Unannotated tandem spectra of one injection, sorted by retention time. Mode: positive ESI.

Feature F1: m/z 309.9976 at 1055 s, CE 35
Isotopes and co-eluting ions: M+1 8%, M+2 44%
175.057,32
177.072,57
180.197,23
202.016,135
202.977,39
204.011,192
208.139,85
209.125,91
210.074,60
211.121,47
225.040,24
240.123,40
244.036,399
245.046,214
246.076,683
247.110,166
266.122,39
266.970,72
267.937,747
269.017,65
280.066,79
281.118,134
282.102,999
282.943,90
292.153,39

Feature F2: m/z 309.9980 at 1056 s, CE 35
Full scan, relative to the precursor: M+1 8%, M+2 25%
175.125,38
177.146,70
180.169,32
201.979,126
202.981,32
203.927,212
208.085,70
209.165,98
210.153,47
211.134,28
225.101,26
240.054,32
244.016,416
245.060,189
246.060,540
247.163,162
266.241,34
267.098,71
267.956,571
268.952,42
280.046,61
280.987,126
281.993,999
283.120,91
292.086,41

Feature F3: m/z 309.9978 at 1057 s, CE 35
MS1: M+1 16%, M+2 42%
175.098,40
177.050,81
180.059,43
202.051,130
203.149,44
204.005,216
208.067,78
209.106,86
210.208,54
211.027,42
240.119,50
244.080,369
245.076,239
246.052,672
247.019,158
266.019,29
267.096,98
267.938,603
269.011,30
279.963,58
280.977,146
281.988,999
283.106,122
291.328,20
292.132,61

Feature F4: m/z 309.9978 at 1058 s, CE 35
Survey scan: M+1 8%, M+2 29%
175.081,49
176.104,23
177.162,77
180.183,33
201.930,129
202.991,53
204.015,231
205.136,26
208.016,51
209.110,105
210.115,46
211.159,48
218.130,27
240.115,33
244.011,432
245.013,242
246.065,752
247.118,206
266.027,41
266.961,74
267.942,678
268.940,67
280.057,59
280.987,139
281.949,999
282.945,131
292.172,64

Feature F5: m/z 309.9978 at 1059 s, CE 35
175.130,50
177.120,46
180.073,21
202.071,104
203.058,44
204.107,187
208.131,47
209.140,97
210.075,45
211.113,63
225.071,33
240.087,22
244.045,361
245.045,203
246.066,682
247.184,150
266.077,37
267.086,81
267.911,632
269.085,43
280.156,22
281.073,143
281.952,999
283.035,123
291.360,29
292.145,80

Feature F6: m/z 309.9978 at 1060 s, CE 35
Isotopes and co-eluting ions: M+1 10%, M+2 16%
175.134,53
177.109,71
180.217,32
202.025,145
203.114,44
204.086,194
208.119,77
209.082,115
210.129,46
211.144,31
225.117,32
239.991,37
244.037,411
245.057,223
246.071,659
247.081,197
265.988,35
267.050,89
267.942,651
269.005,47
280.051,105
281.204,213
281.989,999
283.085,101
292.220,101

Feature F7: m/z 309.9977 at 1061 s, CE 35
175.079,73
177.089,69
180.141,31
202.022,125
202.978,40
204.054,222
205.061,22
208.215,53
209.104,98
210.144,47
211.066,40
224.992,43
239.895,47
244.058,378
245.051,210
246.067,647
247.092,164
266.243,34
267.055,87
267.936,675
268.956,61
280.076,30
281.238,176
282.013,999
283.104,116
292.106,43

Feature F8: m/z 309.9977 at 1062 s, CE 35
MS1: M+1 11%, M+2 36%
175.055,36
177.075,66
180.212,35
202.095,124
203.060,55
204.059,242
205.172,25
208.058,72
209.095,108
210.083,56
211.146,48
224.981,30
239.871,37
244.058,402
245.076,243
246.015,616
247.124,178
265.985,55
267.205,122
268.009,567
268.990,51
279.977,68
281.238,214
282.011,999
283.094,129
292.165,31

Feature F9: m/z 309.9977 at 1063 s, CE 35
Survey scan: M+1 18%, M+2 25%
175.111,50
177.097,55
180.223,39
202.066,130
203.036,38
203.989,215
208.163,54
209.172,88
210.102,48
211.149,47
225.000,31
240.032,52
243.986,375
245.015,212
246.026,685
247.032,187
265.868,25
266.984,75
267.950,663
268.943,53
279.960,63
281.090,164
282.036,999
283.066,115
292.019,51

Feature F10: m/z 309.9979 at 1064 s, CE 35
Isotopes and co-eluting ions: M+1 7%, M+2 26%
175.013,57
176.151,20
177.099,58
180.058,31
202.066,153
203.209,78
204.051,220
208.155,58
209.148,106
210.101,54
211.189,41
225.069,42
239.948,42
244.074,404
245.054,230
246.063,703
247.103,165
265.992,50
267.113,111
267.910,621
268.880,52
279.954,88
281.260,180
282.012,999
283.056,135
292.031,31

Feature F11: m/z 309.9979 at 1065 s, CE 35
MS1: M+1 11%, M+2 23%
175.115,41
177.139,69
179.959,24
202.016,151
203.182,56
204.080,244
208.030,79
209.179,94
210.132,49
211.158,38
225.043,28
239.982,39
244.044,353
245.084,193
246.079,616
247.156,133
266.036,31
266.986,88
267.883,573
268.992,46
279.964,80
280.954,108
281.966,999
282.955,119
292.094,24

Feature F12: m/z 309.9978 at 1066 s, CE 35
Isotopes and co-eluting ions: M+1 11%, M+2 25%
175.101,42
177.094,67
180.132,35
202.024,120
202.955,28
204.056,210
208.088,60
209.132,78
210.130,43
211.152,47
225.118,29
240.091,29
244.018,290
245.036,188
246.000,630
247.070,158
265.980,25
267.177,155
268.064,524
269.017,53
280.015,35
281.167,199
282.034,999
283.025,103

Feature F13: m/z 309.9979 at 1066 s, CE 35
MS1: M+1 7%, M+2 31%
174.990,44
176.128,24
177.066,76
180.171,36
182.013,22
202.002,162
202.927,44
204.031,228
208.162,74
209.221,95
210.195,49
211.060,34
218.014,21
225.083,31
240.088,38
244.034,412
245.022,240
246.045,736
247.092,177
265.960,55
267.815,741
268.988,50
280.005,56
281.149,214
282.030,999
283.070,121
290.247,23

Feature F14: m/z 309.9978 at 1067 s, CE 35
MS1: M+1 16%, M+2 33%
175.026,40
176.067,22
177.141,81
180.029,29
202.047,109
203.088,36
204.055,153
208.107,46
209.048,57
210.100,40
211.148,34
217.974,23
225.005,30
239.920,21
244.068,306
245.072,216
246.081,608
247.117,133
266.050,24
266.955,58
267.904,640
269.010,69
280.040,34
280.968,130
281.978,999
283.059,102

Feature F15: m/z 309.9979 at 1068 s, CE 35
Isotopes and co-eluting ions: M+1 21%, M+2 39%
175.139,56
177.059,81
202.079,142
203.006,43
203.992,231
208.160,59
209.160,108
210.090,62
211.160,33
225.002,22
239.928,43
244.050,452
245.055,261
246.033,725
247.038,177
265.983,49
267.095,96
267.987,667
268.938,53
280.033,90
281.197,174
282.021,999
283.143,126

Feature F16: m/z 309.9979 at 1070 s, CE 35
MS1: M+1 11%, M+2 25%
174.954,46
177.124,49
180.123,27
202.014,122
203.999,166
208.047,71
209.049,93
210.057,51
211.197,52
225.083,24
240.018,44
243.990,337
245.160,237
246.081,629
247.088,148
265.977,34
267.006,75
267.923,592
268.932,58
279.982,56
280.961,135
281.979,999
283.006,104

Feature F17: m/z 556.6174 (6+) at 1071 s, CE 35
443.745,142
448.212,355
472.699,150
490.400,178
497.248,318
510.865,118
514.473,109
515.492,294
516.446,210
534.946,101
537.860,605
542.183,123
543.360,355
546.285,999
592.265,111
595.787,206
596.844,488
605.882,183
615.120,116
618.424,417
638.630,120
641.809,211
644.766,123
645.588,105
676.007,232
677.057,89
774.054,168
775.065,87

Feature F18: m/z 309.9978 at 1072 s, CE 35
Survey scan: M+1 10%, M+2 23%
175.052,55
177.057,74
180.102,36
201.971,128
203.088,67
204.088,221
205.023,23
208.086,47
209.174,77
210.128,36
211.094,45
225.100,22
240.075,47
242.026,28
244.106,307
245.083,207
246.051,678
247.084,174
266.287,24
267.889,769
269.048,69
280.085,29
281.125,157
281.990,999
283.021,122

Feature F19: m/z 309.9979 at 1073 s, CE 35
175.108,39
177.083,83
180.122,32
182.168,20
202.115,134
203.091,41
204.081,198
205.065,25
208.080,48
209.111,75
210.144,54
211.115,23
218.072,23
225.000,25
239.931,39
244.089,384
245.084,250
246.081,727
247.136,133
266.196,45
267.122,127
268.004,646
268.976,57
279.938,37
281.263,235
281.988,999
282.993,131

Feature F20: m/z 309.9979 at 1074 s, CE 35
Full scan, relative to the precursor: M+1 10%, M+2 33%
174.939,48
176.081,23
177.160,75
180.090,43
201.971,129
203.051,37
204.003,224
205.071,36
208.067,61
209.092,105
210.050,36
211.111,51
225.015,24
240.025,38
242.034,20
244.008,408
245.018,231
246.046,677
247.097,178
265.985,32
266.905,71
267.937,714
268.978,71
280.051,66
281.164,202
282.021,999
283.091,124

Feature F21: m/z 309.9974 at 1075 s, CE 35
175.115,35
177.115,68
180.025,28
202.044,149
203.060,32
204.083,221
208.144,59
209.198,70
210.107,35
211.162,32
224.946,28
240.063,35
243.954,277
245.074,251
246.064,572
247.104,149
266.840,52
267.899,599
268.945,60
280.079,41
280.952,113
281.956,999
283.078,84

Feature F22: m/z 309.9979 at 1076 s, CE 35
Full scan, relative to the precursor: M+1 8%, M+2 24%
175.096,52
176.127,25
177.103,58
180.061,33
201.934,152
203.175,62
203.972,223
204.988,22
208.146,54
209.120,108
210.042,63
211.170,63
216.100,22
218.119,23
225.108,33
240.136,26
244.030,460
245.043,287
246.018,733
247.117,192
265.936,32
267.306,141
267.939,699
268.916,67
280.054,77
281.338,276
282.032,999
283.128,140

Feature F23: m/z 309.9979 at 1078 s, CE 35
175.153,50
177.017,82
180.182,30
201.970,124
203.089,33
204.004,210
208.159,46
209.132,90
210.097,55
211.176,33
224.884,28
240.072,38
244.049,368
245.033,204
246.019,605
247.057,153
265.834,33
267.081,93
267.965,548
268.937,77
279.940,45
280.958,144
281.989,999
283.030,116

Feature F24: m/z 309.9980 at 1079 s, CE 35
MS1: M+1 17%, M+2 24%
175.091,45
177.052,74
180.181,53
202.018,165
202.979,38
204.015,266
208.123,56
209.151,103
210.128,44
211.173,66
216.158,25
225.105,35
240.111,41
244.057,425
245.056,217
246.036,739
247.032,212
247.955,23
266.000,32
267.096,138
267.984,690
269.081,70
280.293,43
281.311,240
282.041,999
283.040,125

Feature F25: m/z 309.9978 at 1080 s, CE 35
175.052,35
177.048,72
180.211,28
201.968,126
203.126,46
204.007,215
205.127,25
208.119,55
209.106,76
210.200,47
211.102,44
240.053,38
244.011,340
245.083,219
246.054,628
247.042,180
266.215,47
267.039,69
267.962,582
268.879,59
279.954,75
281.034,125
282.030,999
283.019,118

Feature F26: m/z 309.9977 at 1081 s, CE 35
174.916,43
177.164,69
180.209,38
202.039,136
203.011,51
204.057,197
209.125,117
210.143,42
211.137,63
215.915,23
225.063,37
240.075,45
244.037,388
245.001,223
246.033,674
247.039,212
265.821,21
267.060,88
267.934,664
268.991,76
280.051,35
281.271,287
282.070,999
283.141,117

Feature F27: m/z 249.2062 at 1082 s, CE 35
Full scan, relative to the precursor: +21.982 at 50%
115.095,999
116.057,40
117.153,471
135.160,41
175.197,211
190.998,26
193.132,23
197.057,26
205.185,42
207.070,51
208.120,28
230.249,64
231.087,169

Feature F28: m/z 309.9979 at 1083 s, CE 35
175.034,51
177.076,63
180.179,32
202.043,121
203.038,31
203.964,257
205.086,26
208.147,70
209.189,96
210.173,56
211.196,53
218.155,26
225.120,25
239.983,33
244.035,397
245.068,266
246.043,652
247.121,181
265.924,42
267.087,105
267.976,607
269.099,58
280.046,67
281.066,134
282.031,999
283.163,144

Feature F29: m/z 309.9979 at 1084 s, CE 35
175.071,38
176.990,75
202.110,124
202.986,40
204.042,206
208.131,54
209.215,65
210.130,37
211.138,29
225.142,23
239.901,31
244.048,339
245.077,201
246.033,575
247.074,177
265.975,29
267.102,111
267.921,545
268.975,55
279.964,42
281.065,113
282.026,999
283.098,97

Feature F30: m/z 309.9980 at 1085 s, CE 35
175.004,42
177.076,76
180.002,23
202.038,126
203.108,31
204.032,196
208.093,51
209.102,79
210.023,30
211.124,21
224.895,26
240.096,22
244.054,326
245.026,204
246.026,631
247.042,148
265.834,27
267.093,106
267.931,537
268.998,56
280.071,41
280.991,150
281.982,999
283.095,95

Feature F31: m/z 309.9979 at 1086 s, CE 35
175.157,49
177.137,57
180.177,35
202.043,113
203.055,30
204.076,203
208.029,65
209.105,94
210.099,48
211.118,36
239.983,25
244.139,322
245.150,247
246.103,599
247.188,161
266.063,40
267.079,84
268.017,577
269.029,66
280.054,51
280.992,130
281.982,999
283.121,118

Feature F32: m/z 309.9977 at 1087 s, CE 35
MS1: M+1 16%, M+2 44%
174.991,54
177.014,89
180.106,29
201.982,150
203.099,49
203.996,211
205.171,23
208.062,57
209.135,100
210.130,47
211.179,31
225.087,32
239.956,41
244.010,403
245.063,205
246.046,636
247.102,169
265.931,40
266.976,77
267.915,657
268.986,51
279.991,115
280.981,134
281.966,999
282.983,100

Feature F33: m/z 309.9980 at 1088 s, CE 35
175.147,25
177.103,39
180.191,23
202.077,127
204.040,166
205.044,24
208.213,42
209.140,95
210.256,71
211.200,32
217.945,21
225.113,40
240.025,32
244.043,339
245.075,185
246.058,620
247.120,147
248.138,21
266.071,31
267.075,109
267.958,639
268.904,84
280.031,21
281.146,179
282.010,999
283.064,126

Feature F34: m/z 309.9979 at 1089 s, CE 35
174.985,55
177.057,77
201.979,153
203.026,69
204.025,215
205.123,22
208.157,69
209.161,82
210.134,55
211.143,59
225.040,35
240.056,44
244.029,405
245.080,228
246.029,659
247.103,165
265.918,39
266.886,75
267.966,678
268.879,49
280.052,67
281.228,211
281.984,999
283.116,116

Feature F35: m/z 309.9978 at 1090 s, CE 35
175.077,67
177.071,89
180.188,34
202.037,137
203.043,43
204.060,214
208.098,60
209.109,100
210.123,53
211.263,48
218.058,20
225.170,21
240.141,22
244.042,416
245.065,257
246.052,657
247.091,193
266.033,55
267.262,134
267.975,564
269.008,52
279.911,77
281.179,216
282.031,999
283.100,100

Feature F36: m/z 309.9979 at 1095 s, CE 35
175.056,40
176.147,23
177.165,69
180.157,37
202.019,131
203.155,37
204.018,209
208.108,76
209.105,60
210.159,49
211.157,29
224.976,33
240.109,24
244.023,373
245.057,228
246.066,616
247.144,179
266.004,30
267.150,98
267.924,653
269.009,56
280.044,50
281.047,145
281.997,999
283.022,98

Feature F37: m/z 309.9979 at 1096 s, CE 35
175.046,43
177.024,68
180.188,24
202.040,116
203.089,31
204.028,162
208.153,70
209.179,90
210.172,49
211.139,50
225.025,30
239.931,46
244.065,347
245.060,204
246.025,570
247.131,159
265.924,23
266.967,81
267.897,599
269.006,44
279.993,54
280.977,135
281.979,999
283.048,101

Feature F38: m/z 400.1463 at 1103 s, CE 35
170.139,60
188.234,29
238.113,999
367.025,253

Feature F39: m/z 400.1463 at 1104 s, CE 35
170.136,68
238.055,999
367.065,238

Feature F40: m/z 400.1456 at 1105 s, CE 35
170.117,87
188.183,30
238.042,999
366.964,238

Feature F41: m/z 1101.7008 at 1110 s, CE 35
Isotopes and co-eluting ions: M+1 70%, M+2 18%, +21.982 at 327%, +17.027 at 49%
339.177,36
391.237,32
485.392,164
486.386,93
504.180,54
514.370,24
536.253,23
607.249,118
632.261,56
647.278,215
648.346,52
665.251,999
666.282,243
745.283,40
834.363,40
859.434,42
874.144,24
891.451,64
892.338,131
970.294,24
1043.406,289
1044.577,48
1083.520,186
1084.538,112

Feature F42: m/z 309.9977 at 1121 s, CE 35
174.992,30
177.081,82
182.137,21
202.016,147
203.031,38
204.119,235
205.173,20
208.162,47
209.189,85
210.125,47
211.145,44
218.102,22
240.077,31
244.025,437
245.061,214
246.044,614
247.107,206
265.989,56
267.238,139
267.979,576
268.965,74
280.076,118
281.069,155
282.020,999
283.029,123

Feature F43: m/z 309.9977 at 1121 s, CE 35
175.009,49
177.137,60
180.168,28
202.052,121
204.137,211
208.144,40
209.135,79
209.994,49
211.118,41
225.094,35
239.887,33
244.020,341
245.028,186
246.085,680
247.081,144
265.940,26
266.878,67
268.001,659
268.961,65
280.274,36
281.176,165
282.019,999
283.084,130

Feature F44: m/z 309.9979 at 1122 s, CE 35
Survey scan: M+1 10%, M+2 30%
175.098,52
177.116,73
201.965,136
202.961,31
204.007,206
205.012,30
208.178,39
209.245,64
210.181,40
211.133,32
225.013,27
240.117,20
244.093,329
245.208,223
246.073,623
247.082,174
266.134,35
267.034,86
267.957,624
268.989,39
280.047,26
281.054,124
282.003,999
283.079,105

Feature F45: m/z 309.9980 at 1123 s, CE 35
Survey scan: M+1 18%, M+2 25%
175.102,47
177.106,96
180.178,27
202.026,139
202.923,39
203.989,218
208.114,53
209.235,97
210.083,47
211.128,22
218.118,24
240.085,34
244.002,421
245.051,198
246.010,649
247.164,200
265.967,45
266.966,84
267.922,632
268.998,64
280.091,44
281.128,198
282.012,999
283.081,125

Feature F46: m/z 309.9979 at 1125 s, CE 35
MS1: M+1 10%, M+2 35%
175.000,38
177.107,92
180.188,21
201.993,128
203.211,42
203.954,205
208.032,53
209.158,72
210.097,38
224.952,45
240.135,23
244.035,298
245.051,200
246.033,648
247.001,160
265.962,38
267.133,104
267.962,603
269.087,55
280.091,56
281.168,170
282.046,999
283.125,90

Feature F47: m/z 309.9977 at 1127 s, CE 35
175.107,62
177.136,67
180.148,32
202.059,136
203.245,36
204.002,201
208.101,43
209.045,70
210.116,39
211.184,32
224.995,30
240.119,26
244.043,341
245.165,250
246.079,556
247.064,161
266.018,22
267.156,92
267.900,572
268.961,41
280.075,58
280.997,145
281.952,999
283.060,117

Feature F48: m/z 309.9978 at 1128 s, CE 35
175.060,36
177.050,79
180.126,42
202.094,119
202.990,25
203.947,209
208.119,60
209.158,132
210.105,36
211.141,42
225.077,24
240.071,28
244.034,382
245.047,247
246.035,611
247.024,214
265.944,39
267.138,113
267.957,690
269.043,55
280.005,46
281.124,186
282.009,999
283.112,106

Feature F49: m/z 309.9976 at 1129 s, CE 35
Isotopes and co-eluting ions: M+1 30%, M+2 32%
175.062,40
177.091,90
180.217,33
202.135,136
203.065,42
203.989,222
208.085,75
209.105,77
210.106,52
211.004,31
218.161,20
240.095,30
244.035,357
245.171,243
246.080,612
247.175,154
265.901,28
267.122,102
267.909,585
268.972,53
279.996,76
281.145,179
282.019,999
283.126,112

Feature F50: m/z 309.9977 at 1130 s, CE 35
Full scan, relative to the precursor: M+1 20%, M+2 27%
175.124,40
177.135,52
180.162,29
201.955,147
203.166,62
204.099,238
208.175,50
209.101,143
210.126,39
211.120,53
224.943,46
240.047,33
244.045,364
245.049,186
246.055,729
247.169,184
266.769,82
267.896,673
268.986,53
280.129,42
282.037,999
283.081,127

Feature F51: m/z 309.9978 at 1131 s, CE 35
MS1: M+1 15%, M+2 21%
175.052,46
177.090,71
180.159,39
202.017,115
203.039,58
204.019,266
205.098,25
208.127,71
209.169,97
211.064,33
218.021,21
240.046,44
242.029,22
244.081,360
245.091,185
246.102,756
247.106,207
265.939,37
266.971,74
267.909,682
269.015,69
280.044,30
281.217,182
281.990,999
283.088,107

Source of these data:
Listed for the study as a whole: Arabidopsis thaliana, blank sample
Instrument: LTQ-FT (Thermo Fisher Scientific)
Sample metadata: genotype: wild-type; tissue: leaf; ecotype: Col-0
Project: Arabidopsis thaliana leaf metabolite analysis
